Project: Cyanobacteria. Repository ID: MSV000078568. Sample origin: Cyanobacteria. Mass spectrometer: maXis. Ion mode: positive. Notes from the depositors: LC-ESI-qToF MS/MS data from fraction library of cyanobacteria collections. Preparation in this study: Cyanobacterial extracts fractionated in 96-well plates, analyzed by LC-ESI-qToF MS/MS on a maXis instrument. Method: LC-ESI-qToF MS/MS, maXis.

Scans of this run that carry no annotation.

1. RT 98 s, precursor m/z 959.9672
[959.9675,999]
[883.9226,57]
[803.2587,49]
[623.1176,45]
[750.8101,44]
[719.7529,43]
[747.5742,42]
[958.0022,42]
[751.1482,41]
[818.1398,41]
[858.2883,41]
[696.3402,40]
[866.0901,40]
[885.5862,40]
[817.5421,39]
[627.6368,37]
[864.6849,37]
[834.6978,35]
[793.1990,34]
[852.6081,34]
[801.6372,33]

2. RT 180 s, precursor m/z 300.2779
[300.2780,999]
[258.2491,113]
[211.1543,109]
[255.1623,109]
[263.7375,109]
[196.1127,105]
[141.1462,101]
[201.0262,101]
[162.0667,96]
[242.0926,96]
[263.1303,96]
[223.0119,92]
[291.7671,90]
[105.0718,88]
[186.9139,88]
[257.9727,88]
[223.0909,86]
[237.9546,86]
[152.0755,84]
[194.1582,84]
[175.0857,82]
[239.2397,82]
[140.1456,80]
[220.1057,80]
[281.0464,80]
[169.0111,77]
[221.1167,73]
[276.9541,73]

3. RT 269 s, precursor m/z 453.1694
[453.1678,999]
[451.2462,59]
[192.9403,44]
[341.1493,44]
[243.1379,44]
[323.8970,44]
[273.0996,41]
[315.8736,40]
[292.1283,38]
[333.0335,38]
[373.2000,38]
[353.1787,37]
[77.0821,36]
[229.1802,36]
[277.8829,36]
[345.1680,35]
[249.1079,34]
[414.2681,34]
[360.9864,33]
[167.0661,33]
[341.3736,33]
[375.1866,33]
[250.1172,32]
[358.2086,32]
[397.0699,32]
[226.0514,31]
[305.0970,31]
[342.1941,31]

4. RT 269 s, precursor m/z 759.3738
[437.1915,999]
[438.1931,234]
[678.3437,108]
[322.8805,99]
[501.4316,99]
[530.2735,93]
[630.9669,89]
[698.7738,87]
[596.0724,85]
[542.7341,81]
[505.2628,79]
[464.8094,77]
[343.1520,73]
[357.2073,72]
[715.0083,72]
[303.1222,70]
[441.3040,70]
[466.8326,68]
[439.1951,50]

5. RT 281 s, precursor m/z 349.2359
[349.2340,999]
[149.0944,242]
[347.1754,117]
[303.2415,110]
[273.1442,104]
[345.0199,103]
[248.1627,95]
[249.1831,88]
[286.2323,85]
[316.1925,81]
[92.0423,80]
[294.9173,78]
[109.1004,76]
[180.0774,76]
[269.1044,76]
[148.0530,74]
[208.0714,74]
[283.9908,74]
[315.0957,72]
[301.1385,71]
[226.0692,69]
[233.1077,69]
[262.1212,69]
[343.1481,69]
[199.1116,67]
[242.1457,65]
[275.1490,65]
[330.2280,65]

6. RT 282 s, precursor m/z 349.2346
[349.2340,999]
[219.1739,161]
[161.0595,137]
[248.1671,91]
[330.2108,88]
[253.1668,76]
[235.0045,71]
[242.0248,71]
[275.1621,71]
[331.2486,71]
[187.0693,70]
[257.1398,68]
[235.1693,67]
[273.1452,65]
[233.9013,64]
[297.1911,64]
[182.0403,62]
[159.0734,61]
[194.9579,61]
[304.2213,61]
[151.1127,59]
[288.9289,58]
[347.2600,58]
[179.0851,56]
[272.2065,56]
[302.2423,56]
[347.2212,56]
[133.0973,55]

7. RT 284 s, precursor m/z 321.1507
[321.1489,999]
[219.1747,787]
[241.1557,329]
[259.1615,150]
[203.1467,136]
[220.1775,126]
[319.2216,118]
[221.1794,99]
[242.1597,80]
[45.9075,63]
[160.1092,61]
[188.1161,59]
[122.0510,58]
[231.0700,58]
[136.0851,54]
[182.0618,52]
[110.1067,50]
[319.1679,48]
[244.0011,45]
[159.1135,44]
[162.9753,44]
[209.1637,44]
[240.9836,44]
[279.2312,44]
[245.1500,43]
[135.1186,42]
[258.9119,42]
[129.0732,41]

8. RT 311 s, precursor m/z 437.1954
[437.1901,999]
[381.7880,82]
[145.0964,79]
[415.9688,77]
[361.2508,75]
[377.8741,73]
[345.2305,70]
[371.1876,70]
[189.1302,69]
[243.0942,69]
[171.0928,67]
[435.2267,67]
[174.0997,64]
[335.1759,64]
[344.1848,63]
[409.0686,63]
[376.9153,61]
[414.8938,61]
[344.8978,60]
[285.7980,58]
[273.1092,57]
[319.9970,57]
[203.1230,55]
[351.2324,55]
[278.1548,54]
[394.0769,54]
[105.0005,53]
[282.8916,53]

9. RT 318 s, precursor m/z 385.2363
[385.2358,999]
[301.1692,98]
[254.8323,94]
[341.1822,92]
[343.1456,92]
[321.3408,90]
[233.1472,88]
[218.1234,86]
[113.0352,84]
[244.1195,84]
[346.8412,82]
[347.1675,82]
[367.1077,82]
[382.2978,80]
[156.8946,77]
[219.1740,77]
[248.9036,77]
[165.1244,75]
[228.1929,75]
[319.9402,75]
[322.2477,75]
[367.2373,75]
[278.8591,73]
[307.9752,73]
[317.1340,73]
[383.2133,67]

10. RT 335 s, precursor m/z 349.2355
[349.2345,999]
[347.2200,126]
[177.1331,85]
[139.1133,64]
[187.1120,60]
[289.1662,59]
[243.2311,58]
[271.1823,58]
[309.8084,58]
[265.2111,55]
[221.1144,52]
[177.0960,49]
[311.9525,49]
[332.1916,49]
[155.0628,48]
[229.1235,48]
[260.0986,48]
[303.9337,48]
[159.1138,46]
[216.1703,46]
[117.0700,45]
[235.1330,45]
[309.9310,45]
[182.1051,44]
[201.1284,44]
[273.1852,44]

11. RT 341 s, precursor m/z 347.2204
[347.2198,999]
[345.2004,66]
[122.0950,61]
[229.1230,60]
[247.0911,59]
[345.1679,58]
[100.0156,53]
[142.0227,47]
[315.2017,46]
[319.1966,45]
[315.0180,43]
[289.2201,40]
[171.1189,39]
[105.0700,38]
[135.1196,38]
[233.1077,38]
[286.3199,38]
[329.2102,38]
[249.1235,37]
[259.0984,37]
[140.0491,36]
[203.1770,36]
[143.0849,35]
[261.1022,35]
[272.1071,35]
[276.2595,35]
[278.8995,35]
[152.0120,34]

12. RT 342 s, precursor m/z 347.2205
[347.2186,999]
[345.2012,33]
[229.1221,28]
[327.2188,24]
[207.1454,23]
[123.0846,22]
[201.1312,22]
[203.0155,22]
[204.0035,22]
[232.1395,22]
[345.1422,22]
[191.0650,21]
[199.1096,21]
[273.8962,21]
[121.1009,21]
[153.0691,21]
[233.1170,21]
[156.0134,20]
[247.2487,20]
[275.1097,20]
[307.9754,20]
[123.0470,20]
[169.1150,20]
[227.1300,20]
[191.1407,19]
[95.0840,19]
[133.0057,19]
[268.1590,19]

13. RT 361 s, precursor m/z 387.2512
[387.2497,999]
[385.2353,152]
[103.0519,47]
[365.1466,46]
[221.0936,45]
[304.1918,43]
[340.9104,42]
[345.1754,42]
[110.0380,41]
[251.1413,41]
[385.2964,41]
[249.1362,40]
[267.0064,39]
[269.1703,38]
[289.1797,38]
[325.0191,38]
[285.1695,37]
[307.2144,36]
[349.1768,36]
[369.2072,32]

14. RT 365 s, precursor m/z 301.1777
[301.1779,999]
[299.1663,142]
[282.2863,106]
[153.0272,84]
[199.1068,79]
[225.1167,76]
[165.0938,74]
[237.1883,74]
[167.1150,73]
[232.9802,73]
[266.1388,73]
[258.1890,71]
[141.0945,69]
[145.0990,69]
[172.0863,69]
[189.1496,69]
[290.8914,69]
[189.1277,68]
[210.1091,68]
[243.2807,68]
[206.1239,65]
[207.1396,65]
[219.1358,65]
[91.0521,63]
[121.0987,63]
[243.1938,63]
[284.2157,63]
[135.0540,61]

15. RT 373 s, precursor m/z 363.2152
[363.2129,999]
[361.2334,937]
[275.1256,363]
[177.0889,275]
[276.1385,196]
[192.1138,155]
[263.1761,150]
[247.1286,135]
[182.1398,114]
[241.1619,112]
[224.1015,95]
[233.1174,92]
[301.2400,90]
[330.2209,90]
[361.2899,88]
[294.9687,86]
[289.1389,84]
[218.1087,82]
[248.1538,82]
[166.1285,80]
[324.2086,80]
[180.1175,77]
[221.1097,77]
[286.3065,77]
[163.1127,75]
[343.1740,75]
[158.9603,73]
[178.0935,73]

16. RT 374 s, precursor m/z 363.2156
[363.2144,999]
[361.2346,835]
[275.1257,593]
[276.1300,222]
[247.1288,150]
[192.1162,135]
[361.3115,118]
[226.9529,113]
[346.2151,96]
[348.2809,92]
[351.3109,90]
[166.0361,87]
[253.2272,87]
[214.0363,84]
[249.1172,84]
[275.1986,80]
[300.9144,80]
[327.0566,80]
[191.1447,79]
[263.1270,79]
[122.0599,77]
[235.0748,75]
[299.2087,75]
[158.9612,73]
[221.1408,73]
[279.9303,73]
[284.1015,73]
[291.0813,73]

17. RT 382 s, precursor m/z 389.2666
[389.2650,999]
[387.2498,269]
[165.1244,77]
[123.1132,75]
[315.1630,75]
[197.1178,74]
[201.0605,72]
[331.1837,70]
[149.0209,69]
[101.0014,67]
[166.0900,66]
[177.1224,66]
[177.1568,64]
[291.1561,62]
[129.0679,56]
[247.0921,56]
[321.9941,56]
[349.1767,56]
[364.2457,56]
[387.1660,56]
[387.1963,51]

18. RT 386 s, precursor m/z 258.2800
[258.2791,999]
[256.2988,205]
[256.2634,84]
[189.1634,57]
[207.1774,56]
[104.9844,47]
[135.1189,46]
[232.9287,45]
[117.0700,44]
[112.1041,43]
[164.1210,41]
[177.0855,39]
[178.9869,39]
[92.0558,37]
[133.0998,37]
[208.1808,37]
[176.0990,36]
[153.1258,35]
[165.1629,35]
[183.1164,35]
[125.1333,34]
[193.0649,33]
[149.0648,32]
[163.1103,31]
[170.9031,31]
[169.0970,30]
[219.0240,30]

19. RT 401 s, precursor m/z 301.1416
[301.1425,999]
[258.2798,128]
[231.1126,100]
[175.1599,98]
[226.2100,97]
[257.2464,79]
[244.9350,78]
[220.9279,76]
[299.2674,76]
[131.0868,74]
[187.0859,74]
[215.1385,74]
[157.0268,72]
[221.8726,72]
[254.9532,72]
[135.0795,69]
[247.0671,69]
[212.2030,67]
[173.1282,66]
[298.1769,66]
[109.0610,64]
[203.0438,62]
[267.2244,60]
[299.1905,60]
[245.0793,55]
[259.1618,47]

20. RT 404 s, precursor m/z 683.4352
[683.4321,999]
[680.4703,122]
[107.9745,112]
[226.9499,87]
[614.3001,84]
[343.2256,82]
[478.0495,82]
[302.1975,80]
[325.1230,80]
[598.3824,80]
[681.4675,80]
[194.9414,79]
[401.2808,79]
[665.2817,77]
[394.8717,75]
[617.3376,75]
[163.8022,74]
[314.2096,74]
[413.2133,74]
[207.1337,70]
[516.8798,70]
[377.2169,68]
[387.2560,68]
[563.2891,68]
[294.2137,65]
[407.2148,63]
[430.9296,63]
[245.1218,62]

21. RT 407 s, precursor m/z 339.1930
[339.1923,999]
[261.1941,141]
[337.1003,118]
[155.1072,86]
[117.0677,85]
[175.1519,83]
[302.9349,83]
[153.0912,81]
[227.0788,81]
[158.1210,79]
[153.0001,77]
[239.0893,77]
[109.0639,75]
[132.9895,75]
[215.1676,75]
[301.1395,75]
[249.2146,73]
[227.8473,71]
[293.2450,71]
[142.0772,69]
[187.1348,69]
[295.2251,69]
[133.0882,66]
[139.1155,66]

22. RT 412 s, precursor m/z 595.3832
[595.3809,999]
[509.2718,27]
[469.2443,27]
[291.1904,22]
[331.1623,20]
[242.8899,19]
[324.2484,19]
[435.1838,19]
[199.0901,18]
[593.3282,18]
[203.1432,17]
[226.9552,17]
[235.1256,17]
[392.2702,17]
[476.8065,17]
[385.2459,16]
[227.1178,16]
[250.1017,16]
[322.9237,16]
[370.2188,16]
[397.4432,16]
[135.0495,16]
[243.1179,16]
[532.4716,16]
[375.1946,15]
[420.8836,15]
[347.1754,15]
[527.7836,15]

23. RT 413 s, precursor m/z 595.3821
[595.3818,999]
[183.0975,36]
[401.1336,31]
[311.2534,23]
[388.2439,23]
[405.2059,23]
[277.1867,22]
[215.0919,22]
[469.2397,22]
[243.9425,20]
[412.8942,20]
[262.0989,19]
[301.2091,19]
[523.7537,19]
[200.1023,19]
[277.1404,18]
[279.0887,18]
[474.2542,18]
[588.1302,18]
[97.1033,18]
[576.1922,18]
[224.0242,17]
[226.9501,17]
[338.3833,17]
[373.1924,17]
[293.0646,17]
[487.8605,17]
[239.0495,16]

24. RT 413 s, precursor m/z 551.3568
[551.3535,999]
[243.1101,61]
[465.2418,40]
[207.1712,39]
[229.1080,39]
[509.4951,39]
[359.8303,38]
[189.0830,37]
[226.9561,37]
[351.1806,37]
[172.0942,34]
[133.1021,34]
[170.0844,34]
[171.0774,33]
[331.1739,33]
[427.7545,32]
[467.2672,32]
[425.1936,31]
[527.9983,31]
[359.1812,30]
[459.8796,30]
[467.3318,30]
[287.1502,29]
[418.8198,29]
[389.0129,28]
[526.9881,28]
[513.1179,27]
[125.0554,26]

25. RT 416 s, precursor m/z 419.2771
[419.2766,999]
[304.7636,60]
[205.1736,53]
[193.0817,51]
[385.2537,51]
[302.8799,44]
[354.8829,44]
[360.2383,44]
[147.1199,43]
[266.9220,43]
[167.0688,42]
[141.1135,41]
[359.0267,41]
[374.1544,41]
[396.0992,40]
[149.0259,39]
[355.2182,39]
[363.1870,39]
[201.0043,38]
[319.0441,38]
[226.1204,37]
[336.9132,37]
[367.2263,36]
[347.1048,35]
[257.2146,34]
[299.1953,34]
[333.1791,34]
[361.2135,34]

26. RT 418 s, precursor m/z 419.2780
[419.2758,999]
[275.1325,106]
[370.2144,100]
[207.0707,93]
[273.1409,85]
[310.1725,85]
[333.1569,85]
[210.1436,77]
[401.2204,77]
[222.9112,76]
[197.1037,74]
[287.1388,74]
[417.3788,74]
[295.0062,72]
[319.1646,70]
[201.1254,69]
[249.1517,67]
[385.2375,67]
[111.0444,65]
[291.1152,65]
[313.1802,63]
[294.1317,62]
[334.1748,62]
[341.2006,62]
[374.2502,62]
[293.1324,56]
[417.2598,49]

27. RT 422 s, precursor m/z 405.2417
[405.2424,999]
[403.2441,439]
[187.0749,152]
[402.7515,125]
[315.1566,97]
[209.1236,82]
[401.9350,82]
[403.7246,82]
[111.0381,72]
[222.1631,72]
[273.1192,72]
[343.1952,72]
[375.2250,72]
[230.1302,71]
[234.1390,71]
[135.0008,69]
[193.0481,69]
[270.1506,69]
[340.0436,68]
[402.4020,68]
[195.0637,66]
[291.1663,66]
[323.0593,66]
[345.1642,65]
[203.1061,63]
[268.1034,63]
[287.1895,63]
[403.2848,62]

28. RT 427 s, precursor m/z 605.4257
[605.4211,999]
[603.5466,104]
[360.1205,68]
[334.2291,67]
[432.8444,60]
[602.5046,60]
[226.9599,58]
[368.2867,56]
[553.2676,56]
[601.4825,56]
[331.2341,55]
[472.8329,54]
[579.4733,54]
[221.1288,53]
[147.0424,52]
[362.9237,52]
[572.1472,52]
[425.2507,49]
[590.3082,49]
[126.0565,48]
[475.2943,48]
[603.2654,48]
[279.2279,47]
[595.1828,47]
[263.1242,46]
[267.2370,45]
[301.1844,45]
[384.2262,45]

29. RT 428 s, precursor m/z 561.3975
[561.3972,999]
[223.9199,65]
[369.0973,65]
[439.2117,65]
[547.4179,65]
[426.9767,63]
[527.8792,63]
[383.0649,61]
[373.1692,60]
[175.9562,56]
[181.0590,56]
[498.8767,55]
[277.2131,54]
[268.9645,52]
[263.1140,49]
[499.9397,49]
[559.3850,49]
[559.5889,49]
[296.8724,48]
[414.9875,48]
[464.8866,48]
[559.8464,48]
[383.9107,46]
[389.2640,45]
[245.1936,44]
[276.1273,44]
[324.1334,44]
[424.8942,44]

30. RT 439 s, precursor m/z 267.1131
[267.1119,999]
[228.1249,163]
[224.1432,136]
[179.0134,134]
[121.1054,130]
[233.0696,127]
[132.9895,114]
[199.0927,114]
[136.0829,107]
[107.0807,103]
[128.0488,101]
[142.0630,101]
[219.0621,98]
[265.2044,98]
[95.0879,96]
[203.0834,96]
[222.1958,96]
[122.0599,94]
[165.0144,94]
[234.1146,92]
[249.1549,89]
[187.1484,87]
[210.0052,87]
[129.0665,85]
[169.0942,85]
[189.1632,85]
[134.9314,80]
[238.0775,74]
